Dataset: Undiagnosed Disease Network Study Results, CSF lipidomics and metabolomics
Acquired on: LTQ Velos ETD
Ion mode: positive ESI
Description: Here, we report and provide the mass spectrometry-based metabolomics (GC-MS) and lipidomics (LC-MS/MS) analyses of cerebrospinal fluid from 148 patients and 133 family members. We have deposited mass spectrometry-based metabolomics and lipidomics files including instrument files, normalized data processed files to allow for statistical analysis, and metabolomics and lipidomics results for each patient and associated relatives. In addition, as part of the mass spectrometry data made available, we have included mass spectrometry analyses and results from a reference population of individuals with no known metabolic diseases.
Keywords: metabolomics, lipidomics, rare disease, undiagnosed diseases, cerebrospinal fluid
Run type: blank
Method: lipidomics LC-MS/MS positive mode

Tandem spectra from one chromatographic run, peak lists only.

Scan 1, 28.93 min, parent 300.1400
295.275 → 12
283.252 → 100
282.315 → 96
278.070 → 15
257.988 → 9
256.879 → 10
253.814 → 33
245.100 → 18
241.188 → 31
240.057 → 31
227.139 → 15
225.046 → 23
224.254 → 27
223.045 → 10
218.055 → 22
212.251 → 26
210.869 → 20
187.999 → 36
168.072 → 34
167.071 → 11
144.026 → 15
141.946 → 10

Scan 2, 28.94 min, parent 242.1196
225.234 → 26
224.225 → 46
223.194 → 17
206.147 → 6
201.005 → 10
199.891 → 38
196.159 → 11
195.198 → 6
185.124 → 3
184.098 → 7
183.119 → 20
182.034 → 100
178.201 → 3
171.103 → 5
169.097 → 36
168.115 → 5
165.176 → 6
137.108 → 5
133.081 → 9
121.113 → 3
113.150 → 3
106.125 → 3

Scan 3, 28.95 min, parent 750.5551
701.647 → 80
695.399 → 65
622.530 → 89
593.316 → 100
585.889 → 71
526.699 → 77
357.146 → 75
340.366 → 73
237.975 → 76
216.073 → 100
158.045 → 91
118.911 → 68

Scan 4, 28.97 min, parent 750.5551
733.632 → 30
732.618 → 100
715.462 → 38
714.208 → 14
706.817 → 15
704.655 → 16
692.491 → 25
691.417 → 26
690.253 → 64
676.526 → 16
672.840 → 17
665.775 → 20
664.983 → 30
663.512 → 15
662.520 → 17
634.971 → 16
620.285 → 36
614.595 → 31
520.045 → 16
497.370 → 14
472.210 → 15
432.327 → 16

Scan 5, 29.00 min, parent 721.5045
634.622 → 21
529.813 → 26
431.298 → 23
421.828 → 23
385.178 → 46
372.169 → 47
371.162 → 100
357.146 → 58
298.100 → 24
255.119 → 35
237.902 → 28
232.915 → 24
211.093 → 32
197.077 → 51
185.006 → 31
181.083 → 44
179.068 → 23
167.855 → 21
123.042 → 50
101.082 → 21
90.990 → 23

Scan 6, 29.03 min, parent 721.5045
704.442 → 29
703.471 → 86
702.558 → 16
694.520 → 13
687.469 → 11
677.969 → 12
675.427 → 22
663.403 → 36
661.500 → 100
647.375 → 31
636.413 → 31
633.281 → 12
605.397 → 9
595.287 → 37
591.071 → 34
589.316 → 20
585.880 → 11
533.361 → 11
531.249 → 16
465.221 → 9
463.315 → 11
401.201 → 15

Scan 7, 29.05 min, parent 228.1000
213.006 → 5
211.249 → 60
210.063 → 100
193.165 → 11
187.149 → 50
185.991 → 27
182.146 → 21
172.161 → 4
170.086 → 26
169.055 → 32
167.977 → 27
167.024 → 5
153.030 → 6
152.113 → 4
150.106 → 8
140.075 → 8
133.088 → 7
113.065 → 9
112.047 → 14
111.102 → 4
97.928 → 9
97.076 → 9

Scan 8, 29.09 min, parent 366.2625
366.262 → 31
350.002 → 9
349.147 → 83
348.251 → 100
331.310 → 11
330.278 → 8
320.290 → 9
309.127 → 29
307.210 → 30
306.175 → 40
305.251 → 8
303.184 → 12
292.193 → 8
279.093 → 33
277.184 → 10
265.173 → 10
253.193 → 12
237.267 → 7
230.010 → 7
211.219 → 8
164.155 → 9
123.027 → 15

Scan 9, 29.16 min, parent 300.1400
285.005 → 8
283.069 → 100
282.179 → 88
272.136 → 52
270.986 → 10
266.313 → 37
265.202 → 12
257.909 → 37
256.209 → 15
254.122 → 60
241.021 → 26
239.080 → 23
226.987 → 83
225.140 → 9
200.113 → 42
198.915 → 21
183.997 → 15
172.127 → 6
136.959 → 8
131.910 → 18
114.036 → 17
112.879 → 6

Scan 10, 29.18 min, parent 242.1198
225.234 → 41
224.197 → 85
223.279 → 10
214.188 → 6
205.980 → 9
204.187 → 6
200.143 → 8
199.167 → 10
196.131 → 28
185.135 → 6
184.060 → 16
183.034 → 33
182.067 → 100
171.032 → 6
170.112 → 7
169.094 → 41
168.007 → 7
162.039 → 6
150.158 → 8
138.043 → 7
123.975 → 8
98.123 → 7

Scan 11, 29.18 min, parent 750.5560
750.557 → 100
743.767 → 38
742.388 → 40
657.974 → 48
651.066 → 49
621.071 → 43
462.923 → 33
425.665 → 46
416.875 → 40
396.910 → 37
380.708 → 47
376.891 → 39
357.146 → 53
261.962 → 38
209.866 → 38
179.810 → 40
117.153 → 36
102.126 → 47
91.917 → 39

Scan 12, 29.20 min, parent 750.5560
741.928 → 21
733.555 → 49
732.592 → 100
731.886 → 32
727.591 → 14
715.643 → 25
705.442 → 18
703.404 → 16
696.541 → 15
693.595 → 21
692.480 → 59
691.733 → 61
690.546 → 61
687.488 → 32
672.710 → 17
665.204 → 69
663.471 → 53
632.390 → 19
614.614 → 28
606.233 → 16
479.248 → 18
477.938 → 17

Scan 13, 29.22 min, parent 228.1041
211.054 → 56
209.948 → 100
200.127 → 9
192.230 → 64
187.980 → 9
186.995 → 31
186.210 → 35
182.149 → 28
170.102 → 39
169.000 → 29
168.031 → 25
164.189 → 8
153.094 → 7
152.108 → 9
135.129 → 7
126.000 → 10
124.101 → 10
114.033 → 10
112.085 → 8
101.977 → 8
99.099 → 8
98.114 → 8

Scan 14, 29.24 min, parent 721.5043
666.580 → 35
665.903 → 24
605.361 → 32
595.341 → 53
549.311 → 29
471.840 → 23
372.166 → 54
371.161 → 100
357.147 → 64
311.146 → 35
255.119 → 30
253.142 → 27
237.110 → 30
201.780 → 30
197.077 → 50
195.175 → 28
193.082 → 27
181.083 → 43
179.226 → 30
137.056 → 52
123.041 → 60
107.969 → 25

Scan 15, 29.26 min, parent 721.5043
721.496 → 100
704.549 → 25
703.675 → 59
702.527 → 12
685.561 → 14
675.384 → 8
663.159 → 25
662.079 → 8
661.311 → 50
659.667 → 9
649.322 → 7
647.252 → 16
645.401 → 9
636.330 → 15
633.423 → 9
605.290 → 7
603.406 → 10
595.432 → 27
591.341 → 14
585.257 → 15
531.457 → 6
373.164 → 7

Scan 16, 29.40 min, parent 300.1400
283.167 → 100
282.237 → 58
281.118 → 7
270.051 → 14
265.182 → 20
258.117 → 19
257.032 → 6
242.790 → 27
241.175 → 6
237.234 → 6
230.108 → 12
222.090 → 8
218.266 → 11
212.236 → 7
211.239 → 4
209.144 → 6
208.094 → 41
197.006 → 18
171.102 → 6
168.114 → 8
158.025 → 7
144.018 → 7

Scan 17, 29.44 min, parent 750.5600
733.511 → 33
732.517 → 100
731.698 → 23
723.540 → 12
715.454 → 28
703.628 → 10
693.435 → 14
692.336 → 58
691.277 → 22
690.187 → 38
665.199 → 50
663.498 → 10
662.830 → 11
637.285 → 14
620.246 → 16
618.179 → 10
615.059 → 32
613.868 → 19
576.294 → 11
562.266 → 12
506.178 → 11
359.028 → 12

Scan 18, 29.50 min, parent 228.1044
211.158 → 47
210.193 → 100
204.951 → 4
200.135 → 5
193.147 → 18
187.053 → 14
186.066 → 29
182.188 → 21
175.151 → 12
169.966 → 26
169.125 → 21
168.019 → 40
155.021 → 6
142.003 → 3
128.002 → 8
125.120 → 3
124.081 → 4
123.077 → 6
115.044 → 4
111.053 → 5
110.011 → 4
98.074 → 18

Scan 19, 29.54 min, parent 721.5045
661.422 → 35
496.081 → 24
469.194 → 44
445.473 → 23
372.164 → 68
371.163 → 100
358.156 → 35
357.149 → 58
330.075 → 25
271.113 → 24
269.134 → 33
255.121 → 46
211.094 → 41
197.077 → 47
195.099 → 62
188.014 → 26
137.057 → 29
130.867 → 26
123.041 → 76
118.968 → 27
110.084 → 25
104.924 → 23

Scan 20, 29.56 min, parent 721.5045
704.560 → 33
703.546 → 100
702.594 → 41
685.661 → 17
675.532 → 16
663.398 → 33
662.359 → 15
661.296 → 92
647.356 → 19
643.596 → 14
637.050 → 22
636.320 → 36
635.545 → 21
633.282 → 27
595.343 → 29
591.362 → 29
586.250 → 15
585.204 → 16
531.196 → 15
387.258 → 14
373.116 → 15
371.173 → 13

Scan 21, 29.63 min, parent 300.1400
284.949 → 3
283.242 → 100
272.208 → 26
254.206 → 25
245.163 → 46
243.187 → 26
241.147 → 28
240.132 → 35
227.209 → 15
225.954 → 13
212.027 → 26
202.953 → 20
197.111 → 16
186.017 → 5
172.033 → 8
145.057 → 2
141.061 → 5
137.117 → 3
83.015 → 6

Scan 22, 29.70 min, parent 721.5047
675.515 → 23
589.528 → 23
580.610 → 20
549.320 → 29
467.442 → 21
390.756 → 22
385.179 → 44
382.662 → 19
372.166 → 49
371.163 → 100
364.862 → 19
357.148 → 71
279.156 → 26
269.133 → 25
255.120 → 39
251.124 → 24
200.037 → 20
197.076 → 33
196.196 → 20
181.083 → 43
137.058 → 42
123.042 → 78

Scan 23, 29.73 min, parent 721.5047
704.621 → 42
703.618 → 58
702.629 → 35
663.344 → 48
661.516 → 100
659.439 → 17
636.328 → 34
595.240 → 54
591.364 → 40
585.919 → 18
584.933 → 21
577.403 → 20
547.450 → 23
535.475 → 18
533.371 → 20
531.279 → 21
477.302 → 18
425.263 → 16
401.336 → 20
387.225 → 26
385.249 → 16
377.264 → 19

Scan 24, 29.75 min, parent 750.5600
741.995 → 18
733.718 → 49
733.093 → 10
732.450 → 100
715.598 → 27
714.483 → 21
706.384 → 16
692.513 → 45
691.498 → 12
690.472 → 72
688.451 → 21
672.850 → 13
665.429 → 41
663.536 → 19
636.525 → 24
632.737 → 12
630.596 → 12
615.389 → 16
614.406 → 22
593.297 → 11
562.434 → 10
358.388 → 10

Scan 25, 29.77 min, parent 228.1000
211.180 → 66
210.179 → 100
205.081 → 3
200.230 → 7
195.106 → 3
193.175 → 28
192.180 → 47
188.021 → 4
187.021 → 8
182.212 → 33
172.194 → 7
170.128 → 31
169.162 → 8
168.072 → 20
156.094 → 13
155.059 → 3
153.973 → 3
150.107 → 7
146.120 → 5
128.139 → 5
126.113 → 4
113.136 → 3

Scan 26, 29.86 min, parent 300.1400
283.191 → 100
282.244 → 42
273.142 → 10
268.322 → 26
264.230 → 13
259.111 → 21
258.003 → 20
257.170 → 18
247.098 → 14
242.913 → 12
241.012 → 31
240.216 → 10
239.002 → 20
234.811 → 56
215.116 → 11
208.041 → 25
205.945 → 14
196.168 → 10
185.125 → 9
184.018 → 28
114.137 → 21
111.005 → 9

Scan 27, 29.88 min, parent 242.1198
225.075 → 12
224.081 → 77
223.236 → 10
214.154 → 5
212.073 → 6
206.054 → 6
199.992 → 19
199.041 → 10
196.185 → 25
184.174 → 5
182.944 → 30
181.966 → 100
180.953 → 7
169.854 → 5
169.046 → 12
168.032 → 6
153.000 → 10
128.065 → 9
123.086 → 7
114.841 → 6
111.996 → 6
98.076 → 22

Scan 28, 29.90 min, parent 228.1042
213.213 → 5
211.203 → 83
210.239 → 100
201.117 → 15
200.142 → 22
193.245 → 12
192.174 → 30
187.089 → 23
186.235 → 18
184.224 → 24
182.168 → 36
170.142 → 43
169.128 → 57
168.084 → 54
165.012 → 10
154.045 → 5
152.023 → 20
151.185 → 7
138.967 → 7
135.086 → 12
127.087 → 13
110.086 → 5

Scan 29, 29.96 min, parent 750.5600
750.562 → 100
730.382 → 54
709.221 → 65
647.076 → 69
507.961 → 56
497.867 → 55
429.774 → 63
391.843 → 55
365.781 → 63
274.211 → 59
225.762 → 58
218.791 → 51
120.050 → 52

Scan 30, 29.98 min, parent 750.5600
733.524 → 54
732.578 → 100
731.828 → 14
715.574 → 20
693.447 → 10
692.432 → 57
691.450 → 42
690.467 → 52
676.421 → 10
672.830 → 10
669.028 → 10
665.149 → 65
663.459 → 22
634.779 → 18
620.368 → 10
615.123 → 22
614.163 → 18
605.369 → 10
550.395 → 10
528.841 → 10
421.240 → 10
417.184 → 11

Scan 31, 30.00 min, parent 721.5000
667.479 → 26
651.106 → 25
611.534 → 25
605.373 → 46
595.335 → 55
469.203 → 29
465.430 → 24
385.183 → 38
372.167 → 47
371.162 → 100
357.149 → 58
255.120 → 46
239.123 → 31
218.795 → 24
211.092 → 35
208.130 → 25
197.078 → 60
181.083 → 50
168.115 → 25
167.866 → 24
137.057 → 63
123.041 → 79

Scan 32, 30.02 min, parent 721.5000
704.611 → 51
703.580 → 94
702.706 → 45
686.504 → 19
677.454 → 16
663.408 → 49
661.458 → 100
660.788 → 29
647.495 → 20
637.249 → 22
636.258 → 50
633.325 → 30
605.381 → 21
595.355 → 39
591.450 → 28
589.304 → 23
585.241 → 31
575.547 → 14
573.406 → 15
533.523 → 15
531.421 → 16
509.378 → 14

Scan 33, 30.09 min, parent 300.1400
283.172 → 100
282.204 → 34
265.263 → 30
264.172 → 6
258.016 → 25
244.045 → 18
227.243 → 11
223.762 → 18
222.903 → 15
218.918 → 18
212.182 → 43
199.951 → 12
197.245 → 8
186.159 → 48
181.076 → 7
167.195 → 8
165.140 → 7
164.003 → 8
156.105 → 7
109.122 → 14
95.045 → 14
59.076 → 7

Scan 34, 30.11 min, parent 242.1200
225.213 → 42
224.088 → 94
223.160 → 14
214.194 → 5
212.819 → 10
206.128 → 11
200.128 → 32
198.070 → 5
196.176 → 15
184.951 → 4
184.110 → 4
182.973 → 23
181.978 → 100
173.085 → 5
169.115 → 24
167.103 → 4
155.054 → 3
138.043 → 4
128.124 → 6
127.089 → 4
109.051 → 7
98.094 → 8

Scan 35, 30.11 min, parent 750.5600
643.259 → 76
633.342 → 70
629.044 → 100
565.158 → 91
515.462 → 88
434.321 → 66
415.923 → 81
404.927 → 72
376.206 → 71
358.865 → 64
309.177 → 91
309.148 → 73
268.235 → 70
255.122 → 89
220.246 → 66
182.066 → 71
154.974 → 84
154.927 → 63

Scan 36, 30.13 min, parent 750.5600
750.563 → 95
741.290 → 11
733.526 → 47
732.563 → 100
716.434 → 11
715.653 → 17
714.765 → 15
692.375 → 35
691.326 → 24
690.522 → 42
689.626 → 13
676.463 → 17
668.337 → 11
666.134 → 13
665.331 → 46
663.422 → 32
662.386 → 19
660.777 → 11
625.609 → 18
615.036 → 34
614.032 → 27
294.064 → 12

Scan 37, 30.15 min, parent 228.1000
211.092 → 39
210.247 → 100
196.126 → 3
195.201 → 13
193.219 → 17
192.133 → 53
187.018 → 18
186.145 → 30
185.210 → 4
182.185 → 22
175.162 → 12
170.006 → 42
169.128 → 26
167.988 → 37
153.058 → 6
149.945 → 16
138.047 → 3
133.947 → 15
126.057 → 3
114.084 → 13
106.032 → 3
102.039 → 4

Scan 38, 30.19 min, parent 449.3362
431.313 → 100
399.079 → 24
389.234 → 29
361.300 → 31
337.232 → 49
335.183 → 29
277.144 → 38
237.024 → 23
229.136 → 20
123.116 → 64
123.041 → 45
113.102 → 20
111.116 → 23
109.101 → 49
101.060 → 24
99.938 → 23
92.913 → 20

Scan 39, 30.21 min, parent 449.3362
439.923 → 10
432.301 → 13
431.266 → 100
413.363 → 14
408.216 → 9
403.327 → 8
391.174 → 18
390.050 → 9
389.223 → 57
375.331 → 7
363.279 → 6
361.280 → 25
348.970 → 10
337.206 → 8
335.128 → 12
319.318 → 7
313.115 → 7
291.099 → 6
279.244 → 7
275.148 → 6
263.078 → 7
123.050 → 7

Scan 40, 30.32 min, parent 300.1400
283.178 → 26
282.100 → 100
264.209 → 19
257.077 → 9
255.312 → 9
245.090 → 20
242.177 → 24
241.056 → 18
239.933 → 42
237.765 → 28
225.952 → 28
197.883 → 19
184.004 → 15
171.097 → 3
155.081 → 10
124.071 → 14
97.860 → 8

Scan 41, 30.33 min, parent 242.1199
225.155 → 38
224.122 → 95
223.157 → 15
214.174 → 4
206.153 → 10
200.129 → 19
199.201 → 4
197.929 → 6
197.040 → 12
196.175 → 11
195.247 → 4
194.024 → 4
185.018 → 5
183.994 → 11
183.050 → 21
182.020 → 100
169.077 → 12
168.065 → 7
158.107 → 4
151.104 → 8
142.094 → 17
128.153 → 5

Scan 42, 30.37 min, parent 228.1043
211.057 → 40
210.074 → 100
200.115 → 14
193.185 → 35
192.136 → 57
191.209 → 8
186.921 → 40
185.863 → 64
184.081 → 5
182.217 → 18
170.111 → 56
169.102 → 44
167.966 → 89
156.070 → 6
153.015 → 18
152.135 → 22
126.050 → 7
115.039 → 4
113.013 → 7
111.071 → 4
98.965 → 15
84.036 → 8

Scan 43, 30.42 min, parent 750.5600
688.154 → 78
624.359 → 67
602.384 → 72
450.210 → 75
357.146 → 100
347.889 → 78
304.284 → 64
151.181 → 68

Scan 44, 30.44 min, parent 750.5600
733.565 → 51
732.551 → 100
731.448 → 16
715.516 → 19
706.592 → 28
705.554 → 14
693.280 → 19
692.302 → 51
691.347 → 30
690.330 → 46
666.211 → 14
665.183 → 68
663.531 → 29
662.440 → 16
620.316 → 18
615.089 → 25
614.219 → 37
607.473 → 20
602.486 → 18
579.159 → 13
404.187 → 12
388.235 → 12

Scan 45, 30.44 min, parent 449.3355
432.154 → 45
431.312 → 98
391.773 → 40
389.304 → 32
389.228 → 75
387.317 → 49
361.305 → 59
347.290 → 46
346.790 → 34
337.232 → 51
336.195 → 37
335.183 → 40
318.146 → 32
278.837 → 35
263.194 → 40
262.833 → 39
258.115 → 40
205.082 → 41
158.139 → 41
123.042 → 53
109.101 → 100
95.085 → 43

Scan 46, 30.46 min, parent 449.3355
440.425 → 20
433.213 → 6
432.249 → 11
431.202 → 100
413.248 → 11
405.226 → 7
403.352 → 8
392.250 → 6
391.331 → 19
390.140 → 7
389.210 → 54
387.181 → 8
375.107 → 6
371.194 → 6
361.202 → 19
349.119 → 14
347.299 → 7
335.137 → 10
319.123 → 8
312.950 → 8
291.192 → 5
279.047 → 8

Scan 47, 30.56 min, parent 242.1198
233.183 → 5
225.152 → 43
224.179 → 100
210.983 → 4
206.165 → 19
200.094 → 43
199.199 → 4
196.100 → 32
185.071 → 5
184.022 → 17
182.978 → 28
181.945 → 96
181.056 → 10
170.107 → 14
168.991 → 22
167.891 → 5
166.954 → 6
165.213 → 7
128.058 → 5
109.020 → 6
74.108 → 9
67.072 → 5

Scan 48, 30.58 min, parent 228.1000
211.188 → 97
210.100 → 100
209.081 → 36
200.085 → 20
193.137 → 13
192.205 → 85
186.965 → 39
186.056 → 45
183.159 → 9
182.158 → 38
180.068 → 26
170.030 → 46
168.058 → 70
164.087 → 7
152.915 → 13
142.170 → 24
140.100 → 8
134.848 → 13
133.091 → 10
127.083 → 7
124.005 → 8
88.055 → 11

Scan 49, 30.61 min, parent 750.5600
750.555 → 100
692.312 → 45
672.116 → 29
663.270 → 27
655.064 → 27
582.590 → 23
566.295 → 26
550.694 → 31
388.152 → 28
357.137 → 30
337.884 → 26
256.194 → 30
221.084 → 24
219.210 → 26
148.819 → 27
101.115 → 30
96.967 → 25

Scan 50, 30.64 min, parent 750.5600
733.641 → 45
732.737 → 100
718.362 → 18
715.923 → 14
714.508 → 15
704.642 → 17
693.424 → 17
692.477 → 67
690.597 → 51
689.699 → 14
676.390 → 30
665.206 → 86
663.606 → 30
637.255 → 16
636.168 → 20
634.432 → 16
615.210 → 27
614.200 → 46
477.100 → 14
476.221 → 15
427.278 → 22
416.385 → 17

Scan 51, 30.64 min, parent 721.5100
661.440 → 36
618.460 → 22
595.336 → 39
581.605 → 21
566.413 → 25
552.282 → 23
385.171 → 33
372.165 → 37
371.164 → 100
357.146 → 50
325.162 → 21
313.159 → 24
255.122 → 47
211.092 → 24
197.078 → 50
195.098 → 46
181.083 → 54
165.129 → 23
148.035 → 23
137.057 → 60
123.042 → 48
107.967 → 32

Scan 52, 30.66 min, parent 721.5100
704.549 → 23
703.518 → 67
702.564 → 30
686.562 → 16
685.565 → 17
663.382 → 43
662.265 → 16
661.279 → 100
659.603 → 13
647.096 → 22
639.304 → 12
636.275 → 26
633.481 → 17
632.045 → 12
595.399 → 21
591.325 → 26
589.412 → 14
585.069 → 21
533.372 → 20
531.254 → 20
527.216 → 15
519.432 → 12

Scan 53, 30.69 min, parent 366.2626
349.310 → 43
348.220 → 100
325.785 → 41
320.291 → 49
306.171 → 45
260.158 → 51
171.877 → 36
133.155 → 35
123.118 → 47
95.086 → 54

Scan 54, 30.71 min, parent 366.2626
349.216 → 56
348.220 → 100
330.252 → 11
322.309 → 7
320.226 → 8
309.195 → 10
308.107 → 18
307.235 → 23
306.218 → 25
304.317 → 12
292.252 → 7
284.209 → 6
281.148 → 11
279.253 → 8
278.261 → 11
265.206 → 6
263.163 → 8
252.187 → 7
193.108 → 9
191.048 → 7
123.089 → 9
97.082 → 7

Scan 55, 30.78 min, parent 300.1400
283.140 → 100
282.120 → 49
264.889 → 18
242.946 → 10
241.036 → 16
239.950 → 18
229.003 → 6
208.231 → 5
205.074 → 10
195.132 → 6
185.923 → 9
183.090 → 5
168.950 → 7
168.099 → 17
165.064 → 12
158.824 → 7
157.942 → 9
157.081 → 7
150.999 → 8
139.978 → 16
121.043 → 5
114.030 → 19

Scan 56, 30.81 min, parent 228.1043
211.059 → 100
210.164 → 84
207.936 → 21
196.142 → 12
193.073 → 22
192.236 → 96
187.128 → 43
186.170 → 33
184.208 → 17
182.218 → 34
171.109 → 10
170.057 → 66
169.199 → 35
167.933 → 88
166.863 → 20
153.087 → 21
151.985 → 13
140.060 → 13
128.124 → 15
124.028 → 16
116.118 → 10
114.118 → 12

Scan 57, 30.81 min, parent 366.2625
348.316 → 36
348.217 → 100
330.727 → 31
320.290 → 36
280.001 → 29
251.126 → 33
206.899 → 25
188.176 → 23
164.106 → 27
147.877 → 26
123.116 → 28
109.100 → 35

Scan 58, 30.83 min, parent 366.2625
349.216 → 65
348.198 → 100
338.329 → 9
331.193 → 8
330.100 → 20
324.252 → 9
320.239 → 14
309.160 → 17
308.063 → 17
307.213 → 20
306.210 → 66
292.268 → 11
281.055 → 14
279.138 → 23
278.290 → 17
265.173 → 11
253.265 → 7
249.091 → 8
243.165 → 8
236.250 → 10
208.108 → 8
123.072 → 8

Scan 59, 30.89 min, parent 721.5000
704.415 → 43
703.618 → 100
702.661 → 34
689.394 → 16
685.469 → 20
677.490 → 18
663.375 → 33
662.534 → 34
661.377 → 98
658.546 → 14
647.432 → 18
636.443 → 43
633.321 → 23
605.508 → 20
595.465 → 41
591.288 → 22
585.344 → 38
547.496 → 16
531.334 → 23
443.286 → 23
419.156 → 17
357.160 → 17

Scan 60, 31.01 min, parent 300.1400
283.170 → 100
272.278 → 2
265.110 → 4
245.218 → 18
242.197 → 21
215.006 → 2
214.105 → 11
212.175 → 8
209.138 → 4
203.114 → 7
171.188 → 4
170.198 → 2
167.115 → 3
159.110 → 6
145.108 → 12
141.945 → 3
127.934 → 9
121.103 → 2
112.018 → 4
90.052 → 8
83.117 → 4

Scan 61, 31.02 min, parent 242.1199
225.143 → 47
224.066 → 62
222.986 → 16
214.140 → 7
206.035 → 20
200.104 → 37
199.149 → 5
197.085 → 10
196.035 → 21
183.973 → 14
183.012 → 30
181.947 → 100
172.010 → 5
169.099 → 21
164.989 → 4
142.063 → 12
136.064 → 6
130.088 → 4
125.972 → 5
98.071 → 16
95.012 → 5
80.921 → 5

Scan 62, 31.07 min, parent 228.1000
211.176 → 74
210.097 → 100
196.168 → 7
193.085 → 9
192.248 → 40
187.138 → 24
186.178 → 16
185.009 → 7
184.210 → 18
182.217 → 30
175.121 → 5
170.122 → 41
169.097 → 17
168.075 → 64
164.975 → 6
154.992 → 15
154.028 → 7
153.103 → 8
152.138 → 7
138.035 → 6
124.088 → 8
112.128 → 10

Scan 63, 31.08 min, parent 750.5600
478.366 → 67
244.787 → 81
222.972 → 72
165.025 → 61
141.094 → 64
102.127 → 100
